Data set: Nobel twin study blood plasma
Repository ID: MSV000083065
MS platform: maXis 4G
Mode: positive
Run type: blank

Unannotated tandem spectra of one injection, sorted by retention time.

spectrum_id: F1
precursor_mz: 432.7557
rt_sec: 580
mz_array: [184.0754,86.0968,358.1726,130.9987,93.0716,362.1702,160.9894,156.9956,240.0943,361.1640]
intensity_array: [100.0,83.6,49.0,33.6,31.2,30.8,30.3,29.3,29.3,28.4]

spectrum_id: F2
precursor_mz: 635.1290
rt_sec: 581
mz_array: [635.1278,357.0642,281.0558,301.0609,226.0457,225.0544,212.1026,207.0341,358.0664,373.1056]
intensity_array: [100.0,11.5,8.8,8.1,5.8,4.9,4.8,3.9,3.9,3.9]

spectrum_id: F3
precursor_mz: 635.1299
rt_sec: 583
mz_array: [635.1305,299.0648,360.0371,177.1254,95.0867,283.0545,251.0147,325.2009,507.9147,633.2943]
intensity_array: [100.0,11.7,9.7,8.8,8.6,8.6,8.2,8.2,7.9,7.9]

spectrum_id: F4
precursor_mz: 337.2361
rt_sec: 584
mz_array: [337.2351,168.0797,117.0676,158.9719,297.3310,199.0256,335.2841,298.9272,149.0582,256.8083]
intensity_array: [100.0,10.6,7.2,7.2,6.7,6.5,6.3,6.1,5.9,4.7]

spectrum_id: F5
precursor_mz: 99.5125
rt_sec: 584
mz_array: [97.0089,88.0030,89.0012,98.0052,79.0009]
intensity_array: [100.0,68.2,23.3,15.8,13.3]

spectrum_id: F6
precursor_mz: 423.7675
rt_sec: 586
mz_array: [343.1930,184.0720,125.0005,181.0268,369.2100,201.0222,370.2111,423.7723,201.0611,219.0254]
intensity_array: [100.0,52.2,43.0,31.9,31.3,23.3,19.4,19.4,17.3,17.3]

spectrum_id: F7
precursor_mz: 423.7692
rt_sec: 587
mz_array: [184.0748,343.1951,86.0942,369.2074,191.0015,125.0018,142.9817,363.1523,131.0005,171.0012]
intensity_array: [100.0,51.0,38.4,37.8,22.1,20.9,20.9,18.6,17.8,17.5]

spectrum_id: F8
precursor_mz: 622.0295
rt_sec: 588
mz_array: [622.0306,267.9378,309.9549,125.9914,477.9929,540.0076,333.9520,526.9885,208.9213,503.1106]
intensity_array: [100.0,10.5,10.4,9.8,9.6,9.2,8.7,8.5,7.6,6.9]

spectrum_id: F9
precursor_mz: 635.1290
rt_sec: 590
mz_array: [635.1276,268.9771,389.2279,355.9699,488.2619,282.0489,460.9308,541.9734,184.0714,403.7810]
intensity_array: [100.0,4.4,4.4,3.9,3.7,3.6,3.6,3.5,3.4,3.4]

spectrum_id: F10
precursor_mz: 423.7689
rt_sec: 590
mz_array: [343.1926,163.0151,361.2018,370.2213,184.0728,369.2035,124.9981,95.0869,86.0973,421.2401]
intensity_array: [100.0,89.9,62.0,59.8,50.6,40.2,37.5,31.0,30.1,25.8]

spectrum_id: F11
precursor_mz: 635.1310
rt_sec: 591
mz_array: [635.1270,184.0751,355.0688,356.0848,268.0103,484.1883,379.7987,299.0729,582.1848,300.0734]
intensity_array: [100.0,9.9,6.4,6.4,5.0,3.9,3.6,3.5,3.5,3.3]

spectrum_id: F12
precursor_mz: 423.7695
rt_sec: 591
mz_array: [184.0733,86.0963,369.2091,423.7665,361.2062,343.1985,205.0163,184.9885,213.0215,124.9968]
intensity_array: [100.0,72.3,49.2,44.2,42.1,37.2,33.5,32.6,31.4,30.6]

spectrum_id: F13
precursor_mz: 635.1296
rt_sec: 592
mz_array: [635.1331,294.2350,168.9736,225.0549,86.0959,404.9391,95.0867,283.0451,267.0111,422.7537]
intensity_array: [100.0,11.7,8.4,8.2,7.2,7.2,6.9,6.7,5.8,5.7]

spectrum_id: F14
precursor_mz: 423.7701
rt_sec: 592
mz_array: [184.0749,369.2087,343.1979,142.9789,423.7756,144.9850,344.2017,361.1731,361.2075,339.2210]
intensity_array: [100.0,88.0,78.9,66.8,54.3,45.1,37.7,37.7,37.1,36.6]

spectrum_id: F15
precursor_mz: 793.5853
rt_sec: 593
mz_array: [184.0733,790.5734,124.9997,185.0771,791.5741,146.9807]
intensity_array: [100.0,14.6,7.8,7.0,5.9,3.3]

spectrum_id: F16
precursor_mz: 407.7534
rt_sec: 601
mz_array: [163.0172,86.0963,337.1708,184.0762,185.0100,343.1947,339.1735,334.1772,132.9991,360.1945]
intensity_array: [100.0,86.8,72.5,70.0,52.1,42.1,40.4,33.6,29.3,28.2]

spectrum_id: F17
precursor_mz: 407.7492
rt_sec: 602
mz_array: [337.1675,86.0955,184.0725,338.1684,125.0004,343.1927,339.1637,189.0048,407.7497,335.1567]
intensity_array: [100.0,55.0,38.0,36.1,33.4,31.0,30.8,30.3,29.4,23.2]

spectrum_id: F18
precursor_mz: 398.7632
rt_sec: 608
mz_array: [337.2037,338.2041,319.1935,184.0737,355.2193,86.0965,295.1973,357.2377,211.0763,320.2258]
intensity_array: [100.0,38.8,36.3,24.1,24.1,22.9,12.0,11.3,10.9,10.7]

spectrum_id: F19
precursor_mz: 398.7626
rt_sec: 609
mz_array: [337.2060,398.7639,338.2126,319.1988,319.1803,320.2021,163.0137,184.0722,355.2117,86.0973]
intensity_array: [100.0,23.7,19.3,16.5,15.2,15.0,14.5,14.1,13.8,12.6]

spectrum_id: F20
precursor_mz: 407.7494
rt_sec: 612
mz_array: [337.1688,339.1646,184.0734,338.1741,86.0953,163.0144,407.7542,124.9994,225.0403,334.1709]
intensity_array: [100.0,32.4,27.9,25.6,21.0,20.8,16.3,15.5,15.5,14.5]

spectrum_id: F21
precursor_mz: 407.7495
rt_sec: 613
mz_array: [337.1682,184.0729,339.1633,338.1687,86.0969,163.0154,334.1711,189.0054,407.7511,124.9990]
intensity_array: [100.0,34.9,28.3,23.7,22.4,20.2,18.5,17.9,17.6,17.5]

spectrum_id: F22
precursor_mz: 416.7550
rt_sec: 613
mz_array: [145.0120,184.0753,86.0970,163.0151,179.0383,217.0481,361.1619,259.0697,155.0036,414.1461]
intensity_array: [100.0,96.4,87.9,74.7,72.3,67.5,67.5,53.0,50.6,47.0]

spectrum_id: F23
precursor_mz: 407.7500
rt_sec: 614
mz_array: [337.1680,184.0741,86.0964,339.1626,338.1699,163.0145,189.0042,125.0000,407.7503,181.0249]
intensity_array: [100.0,67.5,62.7,41.6,27.1,25.8,22.6,20.0,19.4,18.5]

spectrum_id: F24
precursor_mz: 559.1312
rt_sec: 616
mz_array: [559.1306,373.1010,225.0575,372.1063,224.0649,371.1001,300.0617,357.0630,374.1049,226.0483]
intensity_array: [100.0,6.7,5.2,4.4,3.8,3.2,3.0,3.0,2.8,2.6]

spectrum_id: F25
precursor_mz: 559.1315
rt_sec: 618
mz_array: [559.1318,373.1010,357.0691,223.0643,372.1005,225.0594,371.1017,227.0421,268.9969,283.0487]
intensity_array: [100.0,6.5,4.2,3.0,2.8,2.6,2.4,2.3,2.2,2.0]

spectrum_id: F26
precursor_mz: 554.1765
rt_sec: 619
mz_array: [371.1034,223.0642,355.0715,225.0441,299.0630,207.0323,285.0107,372.1046,373.0967,266.9991]
intensity_array: [100.0,67.8,58.2,42.3,39.6,36.9,34.1,27.4,24.4,21.9]

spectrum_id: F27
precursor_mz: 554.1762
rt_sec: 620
mz_array: [371.1030,223.0637,355.0711,225.0441,299.0602,285.0114,207.0318,267.0001,281.0524,372.1030]
intensity_array: [100.0,79.0,52.4,39.4,35.2,31.3,27.2,24.8,24.6,24.4]

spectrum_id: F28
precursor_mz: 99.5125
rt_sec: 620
mz_array: [88.0042,97.0078,98.0094,78.9983,84.0011]
intensity_array: [100.0,67.6,40.3,24.4,19.9]

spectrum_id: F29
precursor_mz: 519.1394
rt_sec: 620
mz_array: [299.0595,149.0463,282.0576,184.0771,167.0536,344.9789,225.0424,147.0700,300.0578,504.1168]
intensity_array: [100.0,38.8,37.4,26.4,24.8,23.9,20.9,18.1,17.4,15.1]

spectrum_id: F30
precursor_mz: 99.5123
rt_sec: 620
mz_array: [97.0087,88.0032,98.0058,83.9992,78.9969,89.0061]
intensity_array: [100.0,32.1,24.9,16.5,15.3,15.3]

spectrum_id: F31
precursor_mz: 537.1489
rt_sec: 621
mz_array: [371.1028,223.0658,355.0692,299.0626,225.0411,372.1033,356.0732,285.0070,266.9955,281.0475]
intensity_array: [100.0,90.9,66.4,57.8,47.7,28.6,27.5,27.1,22.9,19.5]

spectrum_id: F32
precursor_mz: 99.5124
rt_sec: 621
mz_array: [97.0099,88.0032,87.9773,78.9988,76.9294]
intensity_array: [100.0,82.1,14.3,11.7,11.0]

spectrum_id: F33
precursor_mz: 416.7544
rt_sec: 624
mz_array: [184.0782,140.9836,185.0154,203.0294,163.0161,358.1676,108.0896,153.0768,168.9777,156.9982]
intensity_array: [100.0,61.7,41.4,40.1,38.3,33.3,32.1,31.5,31.5,29.6]

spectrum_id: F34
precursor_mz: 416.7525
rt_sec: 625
mz_array: [163.0179,361.1756,195.0433,157.9970,383.7245,225.0537,365.1648,86.0969,249.0439,217.1854]
intensity_array: [100.0,83.0,73.9,60.2,60.2,59.1,53.4,51.1,51.1,48.9]

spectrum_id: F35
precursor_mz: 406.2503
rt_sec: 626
mz_array: [337.1679,163.0139,184.0720,86.0961,189.0069,225.0400,335.1545,339.1638,124.9991,334.1711]
intensity_array: [100.0,45.6,40.6,35.8,29.7,26.5,24.2,23.0,21.6,21.3]

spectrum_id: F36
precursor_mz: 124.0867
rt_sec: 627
mz_array: [124.0887,97.9488,121.9575,82.9720]
intensity_array: [100.0,5.1,4.8,4.7]

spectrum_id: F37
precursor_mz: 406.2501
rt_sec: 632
mz_array: [337.1674,86.0965,184.0737,124.9987,163.0145,189.0069,334.1708,339.1633,185.0113,338.1668]
intensity_array: [100.0,86.1,63.4,47.6,47.5,42.8,34.9,31.0,29.2,26.7]

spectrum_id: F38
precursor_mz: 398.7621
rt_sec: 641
mz_array: [337.2079,338.2081,184.0702,319.1906,355.2138,398.7610,313.2039,331.2402,337.1684,391.8333]
intensity_array: [100.0,44.9,35.5,24.0,22.4,16.7,15.9,15.9,13.0,11.5]

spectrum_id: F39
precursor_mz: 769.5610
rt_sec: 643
mz_array: [184.0737,627.5374,758.5724,628.5376,766.5776,124.9998,185.0783,146.9820,759.5803,341.3049]
intensity_array: [100.0,21.9,13.7,9.7,8.8,7.3,7.3,7.1,6.7,5.0]

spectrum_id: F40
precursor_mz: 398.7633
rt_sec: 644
mz_array: [337.2011,319.2002,398.7619,338.2112,184.0745,355.2115,377.7752,163.0168,86.0920,396.4582]
intensity_array: [100.0,30.3,27.7,26.9,24.0,18.5,15.3,14.2,13.9,13.9]

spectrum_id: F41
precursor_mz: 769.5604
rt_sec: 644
mz_array: [184.0737,627.5341,758.5699,628.5402,766.5774,125.0000,185.0760,759.5743,767.5799,146.9826]
intensity_array: [100.0,18.1,13.5,9.7,8.6,8.0,6.4,4.8,4.6,4.6]

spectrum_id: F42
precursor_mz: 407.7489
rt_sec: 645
mz_array: [337.1676,407.7498,339.1622,338.1695,184.0727,86.0966,334.1715,124.9989,239.0586,189.0072]
intensity_array: [100.0,29.6,24.8,24.6,23.2,19.4,18.4,14.4,13.5,12.5]

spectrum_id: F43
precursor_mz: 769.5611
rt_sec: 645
mz_array: [184.0735,758.5691,627.5368,766.5782,628.5353,124.9998,185.0767,146.9814,767.5804,759.5719]
intensity_array: [100.0,16.5,15.1,7.8,7.6,7.5,7.3,6.8,5.3,5.1]

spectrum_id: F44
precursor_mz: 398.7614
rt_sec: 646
mz_array: [337.2072,319.1992,338.2147,86.0970,355.2306,367.9948,333.2064,205.1971,398.7564,123.1182]
intensity_array: [100.0,41.1,31.9,27.7,17.2,15.8,14.7,14.4,14.0,13.7]

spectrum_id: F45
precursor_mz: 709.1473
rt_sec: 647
mz_array: [709.1498,184.0730,355.0784,705.5851,706.5861,707.5400,185.0768,302.0543,209.0153,358.0718]
intensity_array: [100.0,99.7,19.5,19.4,14.6,11.3,9.0,8.7,8.1,7.7]

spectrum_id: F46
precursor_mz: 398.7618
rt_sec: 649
mz_array: [337.2057,319.1960,184.0750,355.2144,86.0956,377.9637,347.1140,184.8660,110.9781,163.0159]
intensity_array: [100.0,78.9,55.8,52.8,33.7,30.2,27.1,26.1,23.1,23.1]

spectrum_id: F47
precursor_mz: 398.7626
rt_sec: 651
mz_array: [398.7613,337.2071,319.1961,86.0963,331.2154,338.2138,262.2541,390.2596,239.2527,110.9752]
intensity_array: [100.0,98.9,68.9,50.5,40.0,36.1,33.9,28.9,27.2,26.1]

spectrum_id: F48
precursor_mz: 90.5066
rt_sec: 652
mz_array: [88.0039,89.0016,78.9998,74.9972,83.9975]
intensity_array: [100.0,37.5,31.7,20.4,18.8]

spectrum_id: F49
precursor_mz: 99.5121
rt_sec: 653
mz_array: [97.0099,88.0079,98.0071,89.0010,97.9907,88.1112]
intensity_array: [100.0,22.7,20.0,8.4,7.8,3.0]

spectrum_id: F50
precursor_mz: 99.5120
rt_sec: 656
mz_array: [88.0044,97.0090,98.0074,79.0016,89.0050,83.9771]
intensity_array: [100.0,71.4,23.3,14.5,10.1,3.6]

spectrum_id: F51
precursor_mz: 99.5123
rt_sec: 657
mz_array: [88.0050,97.0096,79.0016,79.9968]
intensity_array: [100.0,56.2,22.5,10.3]

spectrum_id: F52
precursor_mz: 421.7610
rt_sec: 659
mz_array: [337.1688,163.0154,184.0724,339.1552,86.0982,337.1411,181.0514,243.0595,213.0102,316.0243]
intensity_array: [100.0,50.3,47.0,32.1,22.0,18.7,18.3,16.9,16.7,15.4]

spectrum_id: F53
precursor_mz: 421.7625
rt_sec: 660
mz_array: [337.1665,184.0732,339.1638,334.1715,163.0175,86.0978,170.9945,361.1636,185.0108,338.1736]
intensity_array: [100.0,48.3,35.8,33.9,27.4,23.4,22.6,20.3,19.9,19.5]

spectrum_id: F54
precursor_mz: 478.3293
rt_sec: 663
mz_array: [478.3324,184.0711,379.2107,419.2654,420.2595,176.9902,371.1047,159.0101,187.0042,249.2671]
intensity_array: [100.0,28.7,24.2,22.0,21.5,17.9,17.5,17.0,16.6,16.1]

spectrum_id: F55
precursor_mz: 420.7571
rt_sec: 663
mz_array: [337.1660,184.0718,339.1689,86.0974,124.9967,335.1454,163.0162,338.1719,189.0089,334.1693]
intensity_array: [100.0,94.8,57.7,46.5,41.6,38.9,38.6,38.4,30.7,28.0]

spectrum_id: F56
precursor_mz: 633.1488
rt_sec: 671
mz_array: [633.1478,372.0975,371.1085,225.0647,223.0656,357.0665,355.0745,267.9991,373.0998,209.0272]
intensity_array: [100.0,7.0,6.4,6.0,5.5,4.7,4.7,4.2,4.1,3.8]

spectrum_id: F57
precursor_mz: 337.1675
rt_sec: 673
mz_array: [261.0280,225.0454,337.1701,260.0272,223.0681,262.0229,246.9766,207.0972,324.9874,263.0346]
intensity_array: [100.0,41.4,39.9,38.1,22.8,22.8,21.3,20.5,20.2,19.0]

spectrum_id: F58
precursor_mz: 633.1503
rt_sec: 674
mz_array: [633.1512,357.0685,373.0987,371.1041,372.1010,223.0632,299.0665,356.0691,447.1172,225.0562]
intensity_array: [100.0,5.3,5.3,4.5,4.0,3.5,3.3,2.9,2.9,2.8]

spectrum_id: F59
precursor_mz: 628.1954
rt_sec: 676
mz_array: [371.1025,223.0644,355.0714,285.0064,225.0410,299.0624,372.1032,281.0486,445.1188,267.0016]
intensity_array: [100.0,83.6,68.9,51.3,40.8,40.8,37.4,30.4,22.5,20.8]

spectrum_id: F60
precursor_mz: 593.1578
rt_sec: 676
mz_array: [355.0693,239.0969,356.0673,357.0697,285.0110,418.9919,267.9984,326.9636,184.0776,299.0601]
intensity_array: [100.0,53.1,42.8,39.7,39.5,24.2,23.0,20.8,20.2,19.6]
